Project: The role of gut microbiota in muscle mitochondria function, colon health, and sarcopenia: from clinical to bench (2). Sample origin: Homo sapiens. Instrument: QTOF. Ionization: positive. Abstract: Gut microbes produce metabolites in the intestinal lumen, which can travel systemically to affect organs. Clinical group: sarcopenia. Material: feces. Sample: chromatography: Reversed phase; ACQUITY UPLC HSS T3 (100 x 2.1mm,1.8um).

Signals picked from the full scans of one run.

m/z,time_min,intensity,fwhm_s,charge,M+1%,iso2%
777.4,3.34,5.5e2,3,-,-,-
359.2,3.35,5.1e2,3,-,-,-
170.1,3.36,1.6e3,3,-,-,-
188.1,3.36,1.3e3,3,-,-,-
279.2,3.36,9.6e2,4,-,-,-
156.1,3.36,8.5e2,3,-,-,-
210.1,3.36,5.7e2,2,-,-,-
442.3,3.36,3.9e2,4,-,-,-
141.0,3.36,3.6e2,6,-,-,-
342.2,3.37,9.0e2,3,-,-,-
332.2,3.37,3.5e2,2,-,-,-
490.3,3.38,2.2e3,3,1,24,-
495.2,3.38,1.7e3,3,1,22,-
131.9,3.38,3.9e2,7,-,-,-
511.2,3.38,3.8e2,2,-,-,-
136.9,3.38,3.0e2,3,-,-,-
316.2,3.40,6.7e2,4,-,-,-
245.2,3.40,3.1e2,3,-,-,-
90.1,3.40,2.9e2,2,-,-,-
171.1,3.41,4.0e2,2,-,-,-
53.0,3.41,3.2e2,6,-,-,-
374.2,3.42,8.7e2,4,-,-,-
338.1,3.42,3.3e2,2,-,-,-
108.0,3.42,2.7e2,5,-,-,-
344.3,3.43,9.4e2,12,-,-,-
211.1,3.43,3.9e2,8,-,-,-
417.3,3.43,3.4e2,2,-,-,-
269.1,3.43,3.1e2,2,-,-,-
392.1,3.43,1.2e3,3,-,-,-
419.7,3.43,6.6e2,3,-,-,-
821.4,3.43,4.8e2,3,-,-,-
422.2,3.43,4.6e2,2,-,-,-
207.1,3.43,4.5e2,33,-,-,-
411.2,3.43,4.0e2,2,-,-,-
81.1,3.43,3.9e2,6,-,-,-
816.5,3.43,3.7e2,2,-,-,-
70.0,3.43,3.0e2,6,-,-,-
604.4,3.44,1.4e3,3,-,-,-
555.3,3.44,1.2e3,3,-,-,-
232.1,3.44,5.6e2,5,-,-,-
87.1,3.44,5.1e2,4,-,-,-
120.1,3.44,5.0e2,3,-,-,-
311.1,3.44,2.8e2,5,-,-,-
184.1,3.45,1.9e3,3,-,-,-
609.3,3.45,8.6e2,3,-,-,-
254.1,3.45,4.4e2,2,-,-,-
251.1,3.45,3.3e2,4,-,-,-
113.1,3.45,2.9e2,3,-,-,-
205.2,3.46,6.7e2,4,-,-,-
543.3,3.47,1.3e3,2,1,25,-
322.2,3.47,6.1e2,5,-,-,-
227.2,3.47,5.7e2,2,-,-,-
330.2,3.47,3.7e2,2,-,-,-
249.1,3.47,2.9e2,3,-,-,-
516.3,3.48,2.0e3,3,1,28,-
521.3,3.48,1.2e3,3,-,-,-
549.2,3.48,5.2e2,2,-,-,-
239.1,3.48,3.8e2,8,-,-,-
449.2,3.48,5.3e2,4,-,-,-
181.1,3.48,3.5e2,5,-,-,-
283.1,3.48,3.1e2,5,-,-,-
261.2,3.49,1.2e3,3,-,-,-
495.3,3.49,1.2e3,6,1,31,-
202.1,3.49,6.0e2,3,-,-,-
444.2,3.49,3.1e2,5,-,-,-
108.0,3.49,2.9e2,3,-,-,-
177.9,3.50,3.7e2,15,-,-,-
130.2,3.50,2.7e2,4,-,-,-
563.2,3.51,1.8e3,4,-,-,-
539.3,3.52,1.7e3,3,1,22,-
441.7,3.52,6.0e2,5,-,-,-
94.0,3.52,3.7e2,32,-,-,-
312.2,3.52,3.4e2,2,-,-,-
865.5,3.52,3.4e2,3,-,-,-
283.1,3.52,2.8e2,3,-,-,-
214.0,3.53,1.1e3,3,-,-,-
230.0,3.53,7.6e2,3,-,-,-
439.3,3.53,4.7e2,3,-,-,-
170.1,3.53,3.5e2,2,-,-,-
291.1,3.53,3.0e2,2,-,-,-
185.1,3.53,1.2e3,4,-,-,-
267.1,3.53,1.2e3,4,-,-,-
192.1,3.53,9.5e2,3,-,-,-
209.1,3.53,7.6e2,12,-,-,-
245.2,3.53,6.8e2,6,-,-,-
174.1,3.53,4.8e2,2,-,-,-
191.1,3.53,3.3e2,3,-,-,-
227.1,3.54,8.0e2,11,-,-,-
113.1,3.54,3.4e2,4,-,-,-
210.1,3.54,3.3e2,2,-,-,-
253.1,3.54,3.1e2,3,-,-,-
79.1,3.54,2.8e2,4,-,-,-
93.1,3.54,2.5e2,4,-,-,-
239.1,3.55,5.2e2,28,-,-,-
107.1,3.55,5.1e2,4,-,-,-
165.1,3.55,5.1e2,17,-,-,-
251.1,3.55,5.1e2,5,-,-,-
230.1,3.55,5.0e2,2,-,-,-
265.1,3.55,4.5e2,14,-,-,-
339.2,3.55,4.0e2,5,-,-,-
81.1,3.55,3.8e2,5,-,-,-
241.1,3.55,3.7e2,5,-,-,-
109.1,3.55,3.5e2,3,-,-,-
70.0,3.55,3.1e2,5,-,-,-
648.4,3.56,2.3e3,3,1,24,-
323.2,3.56,1.3e3,3,-,-,-
653.3,3.56,1.1e3,3,1,28,-
281.1,3.56,6.7e2,19,-,-,-
208.1,3.56,5.2e2,2,-,-,-
345.1,3.56,5.2e2,2,-,-,-
241.1,3.56,4.9e2,11,-,-,-
253.1,3.56,4.6e2,4,-,-,-
95.1,3.56,4.1e2,17,-,-,-
223.1,3.56,3.5e2,9,-,-,-
283.2,3.56,3.4e2,6,-,-,-
95.1,3.56,2.5e2,4,-,-,-
97.1,3.57,2.6e2,2,-,-,-
143.0,3.58,9.9e2,70,-,-,-
225.1,3.58,4.2e2,4,-,-,-
461.8,3.58,2.8e2,2,-,-,-
618.3,3.58,4.6e2,2,-,-,-
81.1,3.58,4.0e2,5,-,-,-
263.1,3.58,2.8e2,2,-,-,-
463.8,3.59,1.1e3,3,-,-,-
466.2,3.59,6.0e2,3,-,-,-
269.2,3.59,3.8e2,4,-,-,-
623.3,3.59,3.8e2,2,-,-,-
141.0,3.59,3.3e2,10,-,-,-
71.0,3.59,2.6e2,9,-,-,-
565.3,3.60,1.7e3,3,-,-,-
461.3,3.60,7.6e2,5,-,-,-
223.1,3.60,4.7e2,7,-,-,-
197.1,3.60,3.6e2,5,-,-,-
453.3,3.61,6.4e2,2,-,-,-
475.3,3.61,5.6e2,2,-,-,-
432.1,3.62,4.3e2,2,-,-,-
342.2,3.62,3.8e2,2,-,-,-
547.3,3.63,2.1e3,3,1,20,-
583.3,3.63,1.7e3,3,1,29,-
600.4,3.64,5.2e2,3,-,-,-
692.4,3.65,2.2e3,3,1,27,-
125.1,3.65,4.4e2,4,-,-,-
356.2,3.65,4.4e2,2,-,-,-
533.2,3.65,4.3e2,2,-,-,-
697.4,3.66,1.0e3,3,-,-,-
485.8,3.66,9.2e2,4,-,-,-
483.3,3.66,7.2e2,4,-,-,-
325.2,3.66,5.5e2,2,-,-,-
223.1,3.66,4.6e2,3,-,-,-
164.1,3.66,3.5e2,2,-,-,-
245.2,3.66,3.3e2,3,-,-,-
188.1,3.67,1.5e3,3,-,-,-
156.1,3.67,1.3e3,3,-,-,-
138.1,3.67,8.0e2,3,-,-,-
210.1,3.67,5.1e2,3,-,-,-
486.3,3.67,5.1e2,3,-,-,-
488.3,3.67,3.4e2,3,-,-,-
635.3,3.68,1.1e3,3,1,31,-
323.2,3.68,8.3e2,4,-,-,-
345.1,3.68,8.1e2,3,-,-,-
182.1,3.68,5.9e2,3,-,-,-
221.1,3.68,4.5e2,33,-,-,-
141.0,3.68,3.8e2,19,-,-,-
108.0,3.68,3.2e2,6,-,-,-
241.1,3.68,3.1e2,3,-,-,-
131.9,3.68,3.0e2,5,-,-,-
338.2,3.69,9.5e2,2,-,-,-
327.2,3.69,6.1e2,2,-,-,-
842.5,3.69,5.4e2,4,-,-,-
662.4,3.69,5.2e2,2,-,-,-
130.2,3.69,3.5e2,3,-,-,-
251.1,3.69,3.4e2,4,-,-,-
186.1,3.70,1.5e3,2,-,-,-
338.2,3.70,9.7e2,3,-,-,-
211.1,3.70,7.4e2,3,-,-,-
265.1,3.70,5.7e2,6,-,-,-
81.1,3.70,3.8e2,11,-,-,-
847.4,3.70,3.7e2,3,-,-,-
160.0,3.70,3.6e2,25,-,-,-
113.1,3.70,2.7e2,4,-,-,-
510.3,3.71,5.1e2,5,-,-,-
126.1,3.71,2.7e2,3,-,-,-
520.3,3.71,2.7e2,6,-,-,-
609.3,3.72,1.9e3,4,1,31,-
564.4,3.72,3.1e2,7,-,-,-
318.2,3.72,1.2e3,2,-,-,-
591.4,3.72,1.1e3,2,-,-,-
315.2,3.72,5.1e2,2,-,-,-
174.1,3.72,4.6e2,2,-,-,-
508.3,3.72,3.8e2,4,-,-,-
507.8,3.73,6.2e2,5,-,-,-
318.7,3.73,3.7e2,2,-,-,-
622.4,3.74,2.0e3,2,-,-,-
741.4,3.74,8.8e2,3,-,-,-
505.3,3.74,6.4e2,4,-,-,-
736.4,3.75,1.8e3,3,1,33,-
627.3,3.75,1.7e3,3,1,22,-
563.2,3.75,1.1e3,6,-,-,-
225.1,3.75,3.8e2,6,-,-,-
223.1,3.76,5.3e2,2,-,-,-
181.1,3.76,4.8e2,38,-,-,-
452.8,3.76,3.4e2,3,-,-,-
886.5,3.77,1.0e3,5,1,50,-
454.8,3.77,8.8e2,3,-,-,-
452.3,3.77,7.4e2,4,-,-,-
891.5,3.77,6.7e2,4,-,-,-
347.2,3.77,5.7e2,9,-,-,-
183.1,3.77,4.2e2,15,-,-,-
197.1,3.77,4.1e2,14,-,-,-
446.2,3.77,3.2e2,2,-,-,-
165.1,3.77,3.1e2,2,-,-,-
457.2,3.77,3.0e2,4,-,-,-
369.2,3.77,2.8e2,3,-,-,-
455.3,3.77,2.8e2,2,-,-,-
53.0,3.77,2.7e2,4,-,-,-
357.7,3.78,2.4e3,3,-,-,-
360.2,3.78,1.7e3,3,-,-,-
349.2,3.78,1.4e3,3,-,-,-
355.2,3.78,1.4e3,3,-,-,-
346.7,3.78,8.9e2,2,-,-,-
358.2,3.78,7.5e2,2,-,-,-
339.2,3.78,7.2e2,3,-,-,-
360.7,3.78,6.8e2,2,-,-,-
251.2,3.78,6.6e2,3,-,-,-
266.1,3.78,6.1e2,2,-,-,-
357.2,3.78,4.6e2,2,-,-,-
349.7,3.78,4.4e2,2,-,-,-
361.2,3.79,1.0e3,2,-,-,-
226.1,3.79,8.6e2,2,-,-,-
194.1,3.79,6.2e2,2,-,-,-
529.8,3.79,5.5e2,4,-,-,-
223.1,3.79,5.3e2,2,-,-,-
527.3,3.79,4.5e2,4,-,-,-
530.3,3.79,3.6e2,2,-,-,-
337.7,3.80,9.1e2,2,-,-,-
249.1,3.80,4.0e2,3,-,-,-
974.6,3.80,3.5e2,2,-,-,-
474.3,3.81,1.6e3,5,-,-,-
653.3,3.82,2.1e3,3,1,25,-
930.5,3.82,1.7e3,5,1,43,-
338.2,3.82,9.4e2,2,-,-,-
335.2,3.82,9.1e2,3,-,-,-
669.3,3.82,3.7e2,3,-,-,-
340.2,3.82,2.3e3,3,-,-,-
329.2,3.82,1.9e3,3,-,-,-
326.7,3.82,1.2e3,2,-,-,-
337.2,3.82,1.0e3,3,-,-,-
329.7,3.82,7.6e2,2,-,-,-
785.4,3.82,7.5e2,3,-,-,-
340.7,3.82,7.3e2,3,-,-,-
399.2,3.82,5.5e2,2,-,-,-
635.4,3.82,5.5e2,2,-,-,-
318.2,3.82,3.1e2,2,-,-,-
479.7,3.82,2.9e2,2,-,-,-
780.5,3.83,1.5e3,3,1,36,-
935.5,3.83,1.0e3,4,1,49,-
666.4,3.84,1.7e3,2,-,-,-
476.8,3.84,1.7e3,5,-,-,-
671.3,3.84,9.2e2,2,-,-,-
477.3,3.84,7.7e2,5,-,-,-
479.2,3.84,6.1e2,5,-,-,-
468.3,3.84,4.2e2,4,-,-,-
474.8,3.85,6.9e2,5,-,-,-
551.8,3.85,5.5e2,3,-,-,-
509.8,3.85,3.5e2,3,-,-,-
390.2,3.86,5.7e2,2,-,-,-
549.3,3.86,4.7e2,4,-,-,-
241.1,3.86,3.7e2,7,-,-,-
281.2,3.86,3.1e2,4,-,-,-
108.0,3.86,3.1e2,10,-,-,-
371.2,3.87,1.7e3,3,-,-,-
368.7,3.87,1.6e3,2,-,-,-
380.2,3.87,1.6e3,2,-,-,-
377.7,3.87,1.2e3,3,-,-,-
382.7,3.87,8.8e2,2,-,-,-
387.7,3.87,7.8e2,2,-,-,-
371.7,3.87,5.2e2,2,-,-,-
99.0,3.87,3.3e2,2,-,-,-
382.2,3.87,2.1e3,3,1,13,-
369.2,3.87,4.8e2,3,-,-,-
339.0,3.87,4.6e2,54,-,-,-
509.2,3.87,4.4e2,3,-,-,-
507.3,3.87,3.5e2,3,-,-,-
496.8,3.88,2.1e3,4,-,-,-
635.3,3.88,1.8e3,4,1,32,-
499.3,3.88,1.8e3,4,-,-,-
235.2,3.88,9.8e2,5,-,-,-
487.8,3.88,8.8e2,4,-,-,-
501.8,3.88,7.6e2,3,-,-,-
490.3,3.88,6.8e2,5,-,-,-
488.3,3.88,4.9e2,3,-,-,-
269.1,3.88,4.7e2,2,-,-,-
995.5,3.88,3.6e2,2,-,-,-
225.1,3.88,2.8e2,5,-,-,-
979.5,3.89,2.0e3,4,1,45,-
501.3,3.89,1.3e3,5,-,-,-
506.8,3.89,8.2e2,3,-,-,-
223.1,3.89,5.7e2,9,-,-,-
295.2,3.89,4.2e2,19,-,-,-
479.3,3.89,2.6e2,2,-,-,-
257.1,3.90,1.5e3,2,-,-,-
421.3,3.90,5.1e2,2,-,-,-
259.2,3.90,4.1e2,2,-,-,-
573.8,3.90,3.9e2,3,-,-,-
697.4,3.91,1.9e3,3,-,-,-
351.2,3.91,1.8e3,3,-,-,-
360.2,3.91,1.7e3,3,-,-,-
357.7,3.91,1.6e3,3,-,-,-
824.5,3.91,1.4e3,3,1,26,-
367.7,3.91,9.5e2,2,-,-,-
349.2,3.91,8.4e2,2,-,-,-
370.2,3.91,7.5e2,2,-,-,-
423.7,3.91,6.3e2,2,-,-,-
829.4,3.91,5.2e2,2,-,-,-
362.7,3.92,9.2e2,3,-,-,-
351.7,3.92,7.2e2,2,-,-,-
339.2,3.92,5.0e2,4,-,-,-
564.4,3.92,2.7e2,3,-,-,-
715.4,3.92,5.3e2,2,-,-,-
710.4,3.93,1.2e3,3,-,-,-
173.0,3.93,3.4e2,9,-,-,-
510.3,3.94,6.9e2,3,-,-,-
676.3,3.94,4.5e2,2,-,-,-
404.2,3.95,2.2e3,3,-,-,-
399.7,3.95,1.9e3,3,-,-,-
402.2,3.95,1.9e3,3,-,-,-
509.8,3.95,1.6e3,4,-,-,-
390.7,3.95,1.4e3,3,-,-,-
393.2,3.95,1.3e3,3,-,-,-
409.7,3.95,1.0e3,3,-,-,-
404.7,3.95,9.0e2,2,-,-,-
325.2,3.95,7.4e2,3,-,-,-
412.2,3.95,6.5e2,2,-,-,-
391.2,3.95,6.5e2,2,-,-,-
393.7,3.95,5.2e2,2,-,-,-
1039.5,3.95,5.0e2,3,-,-,-
512.8,3.95,4.8e2,3,-,-,-
501.3,3.95,3.7e2,2,-,-,-
410.2,3.95,3.5e2,2,-,-,-
528.8,3.96,1.5e3,3,-,-,-
512.3,3.96,1.1e3,3,-,-,-
529.3,3.96,8.4e2,3,-,-,-
531.3,3.96,7.8e2,4,-,-,-
531.8,3.96,3.7e2,3,-,-,-
197.1,3.96,3.2e2,5,-,-,-
95.1,3.96,2.8e2,3,-,-,-
381.7,3.97,1.6e3,1,-,-,-
523.8,3.97,1.1e3,4,-,-,-
563.3,3.97,7.7e2,3,-,-,-
445.7,3.97,5.1e2,2,-,-,-
293.1,3.97,2.9e2,3,-,-,-
868.5,3.98,1.1e3,2,1,32,-
392.2,3.98,7.8e2,3,-,-,-
384.7,3.98,7.5e2,3,-,-,-
443.3,3.98,6.1e2,3,-,-,-
210.1,3.98,3.3e2,6,-,-,-
370.7,3.99,2.2e3,3,-,-,-
384.2,3.99,2.0e3,3,-,-,-
382.2,3.99,1.9e3,3,-,-,-
373.2,3.99,1.4e3,3,-,-,-
741.4,3.99,1.3e3,3,-,-,-
389.7,3.99,8.6e2,3,-,-,-
371.2,3.99,6.5e2,2,-,-,-
532.3,3.99,6.3e2,2,-,-,-
649.2,3.99,5.3e2,4,-,-,-
373.7,3.99,5.3e2,2,-,-,-
89.1,3.99,4.9e2,17,-,-,-
164.1,3.99,4.3e2,2,-,-,-
237.1,3.99,3.3e2,3,-,-,-
533.2,4.00,2.1e3,4,1,52,-
347.1,4.00,7.7e2,7,-,-,-
1083.6,4.00,7.3e2,3,1,53,-
534.2,4.00,6.5e2,4,-,-,-
182.1,4.00,6.4e2,2,-,-,-
534.8,4.00,5.9e2,4,-,-,-
196.0,4.00,4.3e2,2,-,-,-
523.3,4.00,3.8e2,2,-,-,-
253.1,4.00,3.5e2,6,-,-,-
550.8,4.01,1.8e3,4,1,27,-
531.8,4.01,1.6e3,4,-,-,-
553.3,4.01,1.1e3,4,1,24,-
202.0,4.01,1.0e3,3,-,-,-
532.3,4.01,8.3e2,2,1,56,-
278.0,4.01,5.3e2,2,-,-,-
307.1,4.01,3.5e2,5,-,-,-
160.0,4.01,3.2e2,10,-,-,-
141.0,4.01,2.8e2,5,-,-,-
545.8,4.02,1.6e3,4,-,-,-
551.3,4.02,1.3e3,3,-,-,-
413.2,4.02,6.9e2,2,-,-,-
754.4,4.02,5.8e2,3,-,-,-
553.8,4.02,5.6e2,6,-,-,-
845.4,4.02,2.3e3,3,1,34,-
421.8,4.02,2.1e3,3,-,-,-
424.2,4.02,2.0e3,3,-,-,-
426.2,4.02,1.6e3,3,-,-,-
412.7,4.02,1.1e3,3,-,-,-
415.2,4.02,8.9e2,3,-,-,-
431.7,4.02,7.3e2,2,-,-,-
434.2,4.02,7.0e2,3,-,-,-
